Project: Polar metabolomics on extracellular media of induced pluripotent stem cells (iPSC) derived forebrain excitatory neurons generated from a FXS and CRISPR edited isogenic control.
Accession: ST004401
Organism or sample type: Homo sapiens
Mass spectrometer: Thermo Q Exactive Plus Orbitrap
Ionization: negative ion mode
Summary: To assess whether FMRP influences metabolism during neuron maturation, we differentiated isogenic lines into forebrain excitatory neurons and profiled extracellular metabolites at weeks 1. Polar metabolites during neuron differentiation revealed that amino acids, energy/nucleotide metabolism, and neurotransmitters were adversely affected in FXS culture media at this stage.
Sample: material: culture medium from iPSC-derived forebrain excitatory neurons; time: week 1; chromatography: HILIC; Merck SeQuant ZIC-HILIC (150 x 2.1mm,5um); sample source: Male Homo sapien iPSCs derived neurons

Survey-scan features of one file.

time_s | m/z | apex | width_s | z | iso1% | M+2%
687 | 109.039 | 8.3e5 | 6 | - | - | -
687 | 91.029 | 4.8e5 | 13 | 1 | 5 | -
691 | 166.053 | 4.5e5 | 76 | - | - | -
695 | 126.935 | 3.3e5 | 74 | - | - | -
697 | 76.969 | 4.3e5 | 44 | - | - | -
697 | 96.968 | 3.3e5 | 35 | - | - | -
700 | 131.081 | 4.0e5 | 22 | - | - | -
701 | 109.040 | 9.5e5 | 10 | - | - | -
703 | 89.023 | 6.8e5 | 12 | - | - | -
703 | 83.024 | 6.0e5 | 6 | - | - | -
703 | 91.029 | 4.9e5 | 15 | - | - | -
703 | 136.051 | 3.5e5 | 32 | - | - | -
703 | 134.046 | 3.4e5 | 7 | - | - | -
707 | 109.039 | 7.5e5 | 6 | - | - | -
707 | 83.024 | 4.5e5 | 12 | - | - | -
707 | 93.033 | 4.3e5 | 36 | - | - | -
707 | 148.051 | 3.8e5 | 6 | - | - | -
707 | 120.056 | 2.9e5 | 10 | - | - | -
713 | 148.051 | 3.0e5 | 6 | - | - | -
714 | 166.053 | 4.6e5 | 20 | - | - | -
716 | 109.040 | 8.4e5 | 9 | - | - | -
717 | 91.029 | 4.4e5 | 9 | - | - | -
717 | 148.051 | 4.3e5 | 6 | - | - | -
717 | 118.040 | 3.2e5 | 7 | 1 | 7 | -
717 | 120.056 | 3.1e5 | 15 | 1 | 8 | -
717 | 130.040 | 3.0e5 | 6 | 1 | 8 | -
724 | 89.023 | 6.2e5 | 15 | - | - | -
724 | 240.871 | 3.9e5 | 52 | - | - | -
729 | 91.029 | 4.0e5 | 12 | 1 | 7 | -
730 | 109.039 | 7.4e5 | 6 | - | - | -
732 | 93.033 | 4.1e5 | 12 | - | - | -
742 | 166.053 | 4.8e5 | 94 | - | - | -
743 | 90.970 | 3.6e5 | 167 | - | - | -
745 | 136.051 | 3.1e5 | 15 | - | - | -
748 | 89.023 | 6.5e5 | 36 | - | - | -
748 | 91.029 | 4.2e5 | 19 | - | - | -
752 | 170.942 | 4.0e5 | 14 | - | - | -
761 | 109.039 | 1.0e6 | 7 | - | - | -
761 | 83.024 | 8.2e5 | 81 | - | - | -
761 | 148.051 | 6.2e5 | 30 | 1 | 8 | -
761 | 154.061 | 6.2e5 | 25 | - | - | -
761 | 92.024 | 3.9e5 | 58 | - | - | -
761 | 126.935 | 3.2e5 | 113 | - | - | -
762 | 132.056 | 1.3e6 | 23 | - | - | -
762 | 122.035 | 7.1e5 | 22 | - | - | -
762 | 91.029 | 6.3e5 | 62 | - | - | -
762 | 118.040 | 5.9e5 | 48 | - | - | -
762 | 121.051 | 5.9e5 | 29 | - | - | -
762 | 136.051 | 5.0e5 | 29 | - | - | -
762 | 120.056 | 5.0e5 | 56 | 1 | 6 | -
762 | 130.040 | 4.9e5 | 22 | - | - | -
762 | 90.008 | 4.2e5 | 12 | - | - | -
762 | 105.045 | 4.0e5 | 28 | - | - | -
762 | 134.046 | 3.7e5 | 125 | - | - | -
762 | 147.067 | 3.5e5 | 43 | - | - | -
762 | 172.062 | 3.0e5 | 12 | - | - | -
765 | 145.097 | 5.5e6 | 17 | 1 | 7 | -
766 | 89.023 | 6.0e5 | 42 | - | - | -
766 | 313.186 | 3.3e5 | 21 | - | - | -
768 | 109.039 | 8.5e5 | 7 | - | - | -
768 | 76.969 | 4.5e5 | 132 | - | - | -
768 | 93.033 | 4.3e5 | 119 | - | - | -
768 | 87.044 | 2.7e5 | 91 | - | - | -
778 | 130.040 | 3.2e5 | 12 | - | - | -
779 | 148.051 | 3.9e5 | 9 | - | - | -
782 | 109.040 | 8.9e5 | 10 | - | - | -
788 | 131.081 | 8.7e5 | 9 | - | - | -
795 | 173.104 | 4.7e6 | 23 | 1 | 7 | -
795 | 131.081 | 1.2e6 | 7 | 1 | 6 | -
795 | 148.051 | 4.1e5 | 16 | - | - | -
795 | 195.086 | 3.4e5 | 26 | - | - | -
796 | 369.198 | 2.8e5 | 14 | - | - | -
804 | 109.039 | 1.0e6 | 9 | - | - | -
805 | 148.051 | 4.7e5 | 25 | - | - | -
805 | 136.051 | 4.0e5 | 7 | - | - | -
805 | 105.045 | 3.0e5 | 49 | - | - | -
813 | 109.040 | 7.8e5 | 6 | - | - | -
816 | 89.023 | 6.1e5 | 36 | 1 | 4 | -
824 | 126.935 | 3.1e5 | 25 | - | - | -
830 | 109.039 | 1.0e6 | 15 | - | - | -
830 | 148.051 | 5.3e5 | 20 | - | - | -
830 | 136.051 | 4.2e5 | 30 | 1 | 7 | -
831 | 117.927 | 2.8e5 | 69 | - | - | -
836 | 91.029 | 3.8e5 | 7 | - | - | -
840 | 166.053 | 4.7e5 | 30 | - | - | -
845 | 117.927 | 3.4e5 | 6 | - | - | -
846 | 134.046 | 3.3e5 | 17 | - | - | -
849 | 89.023 | 6.5e5 | 26 | - | - | -
849 | 121.051 | 4.2e5 | 23 | 1 | 6 | -
850 | 109.040 | 1.1e6 | 13 | - | - | -
850 | 148.051 | 5.7e5 | 15 | - | - | -
850 | 122.035 | 5.6e5 | 42 | - | - | -
850 | 136.051 | 4.5e5 | 19 | - | - | -
850 | 166.053 | 4.5e5 | 22 | - | - | -
850 | 120.056 | 4.0e5 | 16 | - | - | -
850 | 107.024 | 3.3e5 | 49 | - | - | -
850 | 90.008 | 3.2e5 | 20 | - | - | -
850 | 87.044 | 2.8e5 | 17 | - | - | -
855 | 76.969 | 3.8e5 | 25 | - | - | -
859 | 130.086 | 2.0e6 | 38 | - | - | -
871 | 109.040 | 6.4e5 | 7 | - | - | -
876 | 136.051 | 2.8e5 | 16 | - | - | -
879 | 89.023 | 5.9e5 | 15 | - | - | -
879 | 126.935 | 3.4e5 | 58 | - | - | -
879 | 76.969 | 3.3e5 | 7 | - | - | -
887 | 76.969 | 3.1e5 | 6 | - | - | -
891 | 130.086 | 2.0e6 | 36 | - | - | -
891 | 89.023 | 6.9e5 | 10 | - | - | -
892 | 109.039 | 1.0e6 | 6 | - | - | -
892 | 121.051 | 4.4e5 | 42 | - | - | -
892 | 76.969 | 3.5e5 | 9 | - | - | -
894 | 91.029 | 5.6e5 | 64 | - | - | -
894 | 120.056 | 3.2e5 | 35 | - | - | -
898 | 89.023 | 5.9e5 | 10 | - | - | -
903 | 92.024 | 3.6e5 | 23 | - | - | -
904 | 134.046 | 4.0e5 | 61 | - | - | -
906 | 76.969 | 3.4e5 | 15 | - | - | -
913 | 114.933 | 3.0e5 | 112 | - | - | -
914 | 91.029 | 5.8e5 | 6 | 1 | 5 | -
919 | 109.040 | 1.2e6 | 29 | - | - | -
919 | 121.051 | 4.9e5 | 16 | 1 | 6 | -
919 | 82.028 | 3.4e5 | 20 | - | - | -
920 | 148.051 | 5.7e5 | 57 | - | - | -
920 | 166.053 | 4.7e5 | 73 | - | - | -
920 | 134.046 | 4.2e5 | 29 | - | - | -
920 | 130.040 | 3.9e5 | 51 | 1 | 7 | -
920 | 90.008 | 3.7e5 | 17 | - | - | -
922 | 130.086 | 2.0e6 | 16 | - | - | -
922 | 83.024 | 7.4e5 | 58 | - | - | -
922 | 89.023 | 5.6e5 | 23 | - | - | -
922 | 91.029 | 5.0e5 | 9 | - | - | -
922 | 92.024 | 4.4e5 | 22 | - | - | -
926 | 126.935 | 3.1e5 | 30 | - | - | -
930 | 89.023 | 5.9e5 | 7 | - | - | -
932 | 109.040 | 1.3e6 | 10 | - | - | -
932 | 76.969 | 3.2e5 | 23 | - | - | -
937 | 130.086 | 1.8e6 | 25 | - | - | -
937 | 76.969 | 3.0e5 | 9 | - | - | -
939 | 106.040 | 4.1e6 | 89 | - | - | -
939 | 109.040 | 1.3e6 | 29 | - | - | -
939 | 126.935 | 3.3e5 | 28 | - | - | -
943 | 89.023 | 6.1e5 | 23 | - | - | -
948 | 76.969 | 3.1e5 | 10 | - | - | -
958 | 134.046 | 3.8e5 | 29 | - | - | -
959 | 91.029 | 6.6e5 | 48 | - | - | -
959 | 76.969 | 2.9e5 | 10 | - | - | -
961 | 132.056 | 1.2e6 | 97 | - | - | -
961 | 136.051 | 5.8e5 | 55 | - | - | -
965 | 89.023 | 6.2e5 | 15 | - | - | -
978 | 95.024 | 3.0e5 | 113 | - | - | -
